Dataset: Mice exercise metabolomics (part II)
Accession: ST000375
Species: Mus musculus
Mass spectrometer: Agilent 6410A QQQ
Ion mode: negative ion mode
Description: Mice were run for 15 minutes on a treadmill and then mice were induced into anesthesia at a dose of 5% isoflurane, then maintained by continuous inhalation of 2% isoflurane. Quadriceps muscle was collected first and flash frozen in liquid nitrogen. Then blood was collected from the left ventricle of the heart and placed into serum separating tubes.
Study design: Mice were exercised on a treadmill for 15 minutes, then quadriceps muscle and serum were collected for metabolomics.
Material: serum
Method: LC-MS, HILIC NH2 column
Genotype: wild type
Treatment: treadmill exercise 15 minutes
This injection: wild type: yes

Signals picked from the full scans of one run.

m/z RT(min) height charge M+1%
298.990 9.77 6.2e3 1 22
288.986 9.77 5.3e3 1 18
221.013 9.79 3.4e4 1 13
114.024 9.79 5.9e3 - -
148.990 9.79 4.3e3 - -
115.022 9.80 2.0e4 - -
189.047 9.82 7.5e3 1 9
187.043 9.87 4.8e5 1 7
186.046 9.89 1.1e5 - -
214.048 9.90 4.4e3 1 10
146.983 9.94 4.0e3 - -
293.034 9.97 1.8e4 - -
201.039 10.04 2.2e4 1 9
89.025 10.04 5.4e3 - -
386.112 10.04 5.0e3 1 20
1010.028 10.05 2.3e4 1 26
351.129 10.05 1.8e4 1 17
479.238 10.07 1.7e5 1 23
168.078 10.07 2.8e4 1 10
517.194 10.07 1.3e4 1 25
239.116 10.09 9.3e5 1 12
501.220 10.09 1.7e5 1 24
763.324 10.09 4.0e4 1 37
195.126 10.09 1.7e4 1 14
779.298 10.09 6.2e3 1 39
166.099 10.10 1.4e4 1 15
1025.429 10.10 1.1e4 1 56
821.282 10.15 6.7e3 - -
321.119 10.19 6.9e3 1 17
297.074 10.20 5.3e4 1 13
559.178 10.20 1.6e4 1 26
232.071 10.20 5.2e3 - -
261.097 10.22 6.3e3 - -
617.136 10.25 5.1e3 1 28
357.031 10.27 6.2e3 1 17
355.033 10.30 9.5e3 - -
218.104 10.37 4.0e4 1 11
128.036 10.50 1.3e4 - -
247.042 10.62 5.9e3 - -
146.047 10.75 5.3e3 1 7
59.015 10.79 5.6e3 - -
141.018 10.82 2.1e4 1 6
173.105 10.89 5.3e3 1 14
343.014 10.99 7.6e3 1 15
305.040 11.00 8.1e3 - -
154.063 11.04 2.4e4 1 9
181.110 11.04 2.0e4 - -
495.170 11.04 5.3e3 1 25
329.085 11.04 4.1e3 - -
225.100 11.05 7.9e5 1 11
473.188 11.05 1.3e5 1 22
283.058 11.05 5.9e4 1 13
451.206 11.05 3.5e4 1 24
721.276 11.05 2.9e4 1 34
307.103 11.05 1.7e4 1 14
779.235 11.05 1.2e4 1 33
969.365 11.05 8.6e3 1 46
589.105 11.05 7.6e3 1 30
247.081 11.07 3.2e4 1 11
531.146 11.07 2.9e4 1 22
1027.323 11.07 5.4e3 1 44
837.193 11.07 4.4e3 1 40
341.017 11.19 1.1e4 - -
248.973 11.40 4.7e3 - -
135.031 11.59 8.7e3 1 9
247.047 11.64 7.5e3 - -
203.104 11.74 6.1e3 - -
966.001 11.77 7.8e3 - -
245.044 11.87 5.0e3 - -
179.057 11.92 4.3e3 1 8
247.043 12.00 1.0e4 - -
286.062 12.09 4.6e3 - -
151.027 12.22 4.3e4 1 8
673.482 12.22 4.3e3 1 42
145.099 12.25 6.7e3 - -
669.458 12.25 4.0e3 1 44
290.089 12.40 5.0e3 - -
195.052 12.45 1.0e4 - -
247.042 12.50 1.3e4 1 15
249.039 12.55 5.7e3 1 15
324.095 12.64 4.6e3 - -
232.926 12.77 6.7e3 - -
286.913 12.84 4.6e3 - -
208.936 12.97 8.0e3 - -
197.809 12.97 4.8e3 - -
172.959 12.97 4.6e3 - -
132.032 13.20 7.3e4 1 5
189.990 13.22 4.4e3 - -
154.015 13.22 4.2e3 - -
167.023 13.27 1.8e4 - -
168.028 13.34 9.3e3 1 6
204.005 13.34 7.9e3 - -
146.047 13.35 2.5e5 1 6
128.037 13.35 2.5e4 - -
331.055 13.35 8.0e3 - -
315.082 13.35 7.3e3 - -
219.978 13.35 4.0e3 - -
184.003 13.39 7.1e3 - -
540.055 13.55 2.2e4 1 19
662.101 13.55 1.0e4 1 25
980.016 13.65 5.6e4 1 22
249.038 13.95 4.5e3 - -
621.336 14.07 7.3e3 1 34
595.320 14.20 5.1e3 1 42
255.235 14.44 4.4e3 - -
140.014 14.70 4.8e3 - -
154.918 14.75 5.3e3 - -
236.863 14.80 7.6e3 - -
59.016 14.82 4.2e3 - -
419.961 15.20 6.7e3 1 14
306.078 15.22 2.2e5 1 13
417.966 15.22 1.0e4 - -
272.090 15.22 9.2e3 1 15
651.117 15.22 5.5e3 1 23
344.034 15.24 4.9e4 1 14
328.060 15.24 6.4e3 - -
381.991 15.24 5.3e3 1 16
248.975 15.47 5.3e3 - -
431.229 15.47 4.1e3 1 23
249.038 15.52 4.5e3 - -
247.044 15.72 9.0e3 - -
207.072 15.88 4.4e3 - -
174.043 15.93 3.1e4 - -
175.045 15.93 9.6e3 1 14
145.053 15.97 1.2e4 - -
613.144 16.03 5.0e3 1 31
135.039 16.08 5.3e3 - -
133.025 16.12 1.2e5 1 5
137.038 16.12 4.4e4 - -
115.014 16.12 2.5e4 1 6
119.029 16.12 1.1e4 - -
586.103 16.13 1.6e4 1 23
71.023 16.13 4.3e3 - -
255.244 16.13 4.3e3 - -
978.978 16.15 4.4e3 - -
805.987 16.15 4.1e3 - -
572.087 16.18 4.0e3 1 24
207.080 16.20 4.3e3 - -
606.078 16.23 9.5e3 1 21
175.054 16.23 7.2e3 - -
357.096 16.28 8.7e3 1 19
265.047 16.30 1.5e4 - -
265.050 16.32 1.6e4 - -
784.151 16.35 4.4e3 1 36
171.071 16.37 9.7e3 - -
565.050 16.37 7.9e3 1 19
134.920 16.42 7.8e3 - -
322.048 16.45 2.1e4 - -
232.928 16.45 4.9e3 1 17
172.961 16.50 6.6e3 - -
175.047 16.55 7.6e3 1 13
323.032 16.60 5.8e4 - -
360.987 16.60 6.5e3 1 11
247.046 16.62 9.3e3 1 15
346.059 16.65 5.6e4 1 13
361.077 16.65 3.9e4 - -
360.076 16.65 5.5e3 - -
384.013 16.65 5.2e3 1 16
399.031 16.65 4.1e3 - -
419.991 16.67 4.9e3 - -
255.238 16.68 4.4e3 - -
165.023 16.70 5.3e3 - -
121.032 16.72 4.7e3 - -
1190.975 16.75 4.1e3 - -
1187.383 16.77 5.5e3 - -
1080.890 16.77 4.6e3 - -
1082.703 16.78 4.2e3 - -
1079.253 16.80 7.9e3 - -
207.073 16.80 4.4e3 - -
1078.897 16.82 1.5e4 - -
1183.379 16.83 2.3e4 - -
1183.481 16.83 1.8e4 - -
988.900 16.83 1.3e4 - -
1183.585 16.83 1.2e4 - -
1187.271 16.83 6.4e3 - -
1079.433 16.83 4.3e3 - -
1075.448 16.85 4.1e4 - -
1183.081 16.85 3.4e4 - -
1186.893 16.85 1.1e4 - -
1187.180 16.85 8.1e3 - -
992.306 16.85 4.8e3 - -
985.977 16.87 2.5e4 - -
996.011 16.87 4.7e3 - -
1084.611 16.88 4.4e3 - -
1193.172 16.92 5.6e3 - -
170.903 16.95 4.5e3 - -
78.961 17.08 7.7e3 - -
134.926 17.27 5.2e3 - -
174.948 17.28 2.3e4 - -
216.929 17.28 9.5e3 - -
450.838 17.32 5.2e3 - -
466.812 17.33 1.5e4 - -
330.880 17.37 3.6e4 - -
368.836 17.37 1.1e4 - -
548.815 17.37 4.2e3 - -
198.919 17.37 4.1e3 - -
232.903 17.38 4.4e4 - -
504.768 17.38 4.9e3 - -
564.789 17.40 1.3e4 - -
236.904 17.40 1.2e4 1 7
254.914 17.42 9.5e3 1 8
700.721 17.42 6.1e3 - -
452.805 17.42 4.6e3 - -
602.745 17.43 5.5e3 - -
194.948 17.45 5.1e4 - -
176.937 17.45 4.2e4 - -
428.856 17.45 1.6e4 - -
332.880 17.45 4.1e3 - -
352.861 17.47 4.8e3 - -
314.899 17.48 8.5e3 - -
214.893 17.52 9.2e3 - -
96.971 17.55 1.6e4 - -
334.880 17.57 8.8e3 - -
611.145 17.65 4.7e4 1 26
558.065 17.65 1.1e4 1 19
649.100 17.67 6.2e3 1 29
252.924 17.68 4.0e3 - -
497.985 17.68 4.0e3 1 16
362.052 17.70 6.5e4 1 12
134.898 17.70 1.1e4 - -
194.909 17.70 8.5e3 - -
400.008 17.70 4.6e3 1 13
136.895 17.70 4.6e3 - -
286.913 17.80 5.8e3 - -
232.926 17.82 9.8e3 - -
208.937 17.82 7.7e3 1 10
247.044 17.83 8.0e3 - -
175.046 17.83 7.5e3 - -
306.081 17.93 5.2e3 1 15
482.973 17.95 1.0e4 1 14
420.973 18.00 1.3e4 - -
502.995 18.03 1.1e4 1 25
422.966 18.03 8.4e3 - -
458.929 18.03 6.2e3 1 15
806.978 18.03 4.0e3 1 27
384.997 18.05 6.9e4 1 13
831.018 18.07 6.3e3 1 26
446.020 18.08 4.5e3 - -
369.023 18.12 1.4e4 1 16
425.019 18.13 3.3e4 1 16
445.018 18.13 3.0e4 - -
1119.045 18.13 1.7e4 1 39
718.072 18.13 4.9e3 - -
733.043 18.15 7.0e4 1 25
135.033 18.15 1.5e4 1 8
407.005 18.15 1.1e4 - -
770.999 18.15 1.0e4 1 29
386.998 18.15 6.9e3 1 16
504.986 18.15 5.3e3 - -
755.042 18.17 1.1e4 1 29
267.076 18.17 8.7e3 1 15
1103.071 18.17 8.3e3 1 38
347.042 18.18 1.2e6 1 12
1081.090 18.18 6.3e4 1 36
211.004 18.18 9.2e3 - -
1062.109 18.18 5.4e3 2 78
1121.046 18.18 5.1e3 - -
695.089 18.20 4.7e5 1 24
1043.134 18.20 1.1e5 1 35
1065.115 18.20 1.3e4 1 41
651.132 18.22 7.4e4 1 24
717.069 18.22 1.7e4 - -
303.085 18.23 4.4e4 1 15
285.076 18.23 1.9e4 1 16
637.117 18.23 5.3e3 1 28
289.070 18.27 1.1e4 - -
271.060 18.28 6.0e3 - -
404.999 18.28 5.2e3 - -
207.071 18.32 4.3e3 - -
306.077 18.32 4.1e3 - -
247.044 18.42 7.3e3 1 19
286.914 18.47 7.4e3 - -
210.933 18.47 4.5e3 1 13
208.937 18.48 9.1e3 - -
175.044 18.50 8.1e3 - -
232.928 18.53 1.2e4 - -
154.948 18.53 4.9e3 - -
111.011 18.65 1.5e4 1 7
175.047 18.65 7.0e3 - -
173.011 18.65 5.6e3 1 11
191.022 18.67 2.3e5 1 7
197.042 18.67 5.2e4 1 1
116.028 18.67 5.8e3 - -
294.995 18.68 1.6e4 1 14
411.080 18.68 4.9e3 1 22
293.999 18.68 4.3e3 - -
129.021 18.82 7.5e3 1 8
173.011 18.82 6.6e3 - -
981.019 18.87 1.0e4 - -
957.970 18.87 6.0e3 - -
210.935 18.92 5.1e3 - -
207.071 18.92 4.3e3 - -
955.972 18.93 1.8e4 - -
154.951 18.95 5.6e3 - -
207.074 18.97 4.2e3 - -
172.961 19.00 1.0e4 - -
175.044 19.07 7.3e3 - -
288.912 19.08 4.1e3 - -
210.932 19.10 5.2e3 - -
980.017 19.12 4.9e4 - -
966.001 19.12 6.2e3 - -
426.024 19.45 8.3e4 1 14
463.979 19.45 1.1e4 1 16
448.005 19.45 4.5e3 1 16
172.960 19.50 1.1e4 - -
191.023 19.55 5.7e3 - -
247.044 19.58 6.1e3 - -
154.952 19.58 6.1e3 - -
210.934 19.93 6.9e3 - -
154.950 20.15 6.4e3 - -
232.928 20.47 2.1e4 - -
247.042 20.62 4.4e3 - -
286.915 20.70 1.2e4 - -
288.910 20.78 5.6e3 1 23
258.923 20.78 4.7e3 - -
288.912 20.80 6.2e3 - -
175.045 20.82 7.6e3 1 14
232.927 20.88 2.1e4 - -
154.950 20.93 7.6e3 - -
172.961 20.95 1.4e4 - -
232.929 21.12 2.0e4 - -
336.904 21.25 4.2e3 - -
175.048 21.27 7.3e3 - -
208.937 21.32 1.5e4 - -
175.045 21.38 8.4e3 - -
154.949 21.52 8.1e3 - -
288.913 21.58 5.9e3 - -
154.951 21.72 8.4e3 - -
175.046 21.80 9.1e3 - -
208.938 21.92 1.4e4 - -
207.075 22.15 4.7e3 - -
232.928 22.27 2.1e4 - -
258.924 22.63 6.6e3 - -
210.934 22.78 6.2e3 - -
154.950 22.83 9.9e3 - -
336.901 22.97 6.2e3 1 29
312.910 23.00 4.3e3 - -
175.046 23.05 9.3e3 - -
207.072 23.05 5.9e3 - -
172.961 23.07 1.9e4 - -
258.926 23.07 6.8e3 1 22
172.960 23.15 1.8e4 - -
232.926 23.15 1.8e4 - -
208.937 23.17 1.2e4 - -
175.045 23.20 9.2e3 - -
207.072 23.25 6.0e3 - -
258.924 23.30 7.3e3 - -
172.964 23.40 1.9e4 - -
286.918 23.40 1.1e4 - -
207.076 23.40 5.7e3 - -
154.953 23.47 1.0e4 - -
286.913 23.50 9.8e3 1 20
288.916 23.52 4.7e3 - -
172.959 23.53 1.8e4 - -
258.922 23.53 6.7e3 - -
175.050 23.55 9.7e3 - -
336.905 23.55 6.1e3 - -
312.910 23.57 4.5e3 - -
175.046 23.85 1.0e4 - -
312.913 23.95 4.3e3 - -
288.912 24.08 5.2e3 - -
286.915 24.13 1.1e4 - -
210.935 24.22 5.9e3 - -
288.917 24.30 4.7e3 - -
336.901 24.32 6.9e3 1 26
175.050 24.38 1.0e4 - -
258.925 24.38 7.5e3 1 27
154.950 24.43 1.1e4 - -
312.907 24.45 4.2e3 1 32
336.905 24.57 7.2e3 - -
207.077 24.57 6.2e3 - -
258.924 24.58 7.6e3 - -
288.917 24.63 4.7e3 - -
154.951 24.78 1.2e4 - -
208.938 24.85 1.3e4 - -
175.047 24.85 1.1e4 1 13
207.074 24.87 6.2e3 1 15
312.911 24.87 4.6e3 - -
210.933 24.93 5.7e3 - -
980.016 24.95 6.8e4 1 22
955.972 24.95 2.3e4 1 21
978.978 24.95 7.4e3 - -
996.011 24.95 7.2e3 1 22
232.928 25.00 1.9e4 - -
207.072 25.05 6.3e3 - -
966.001 25.12 9.5e3 - -
258.922 25.13 7.2e3 1 26
119.036 25.15 4.9e3 - -
154.949 25.38 1.1e4 - -
210.933 25.40 5.8e3 - -
207.072 25.42 6.7e3 - -
208.936 25.43 1.3e4 - -
210.936 25.48 5.7e3 - -
286.914 25.55 1.0e4 - -
154.949 25.58 1.2e4 - -
258.924 25.58 7.9e3 1 20
288.913 25.72 4.9e3 - -
336.904 25.85 6.7e3 - -
172.962 25.98 2.1e4 - -
207.074 26.12 7.1e3 - -
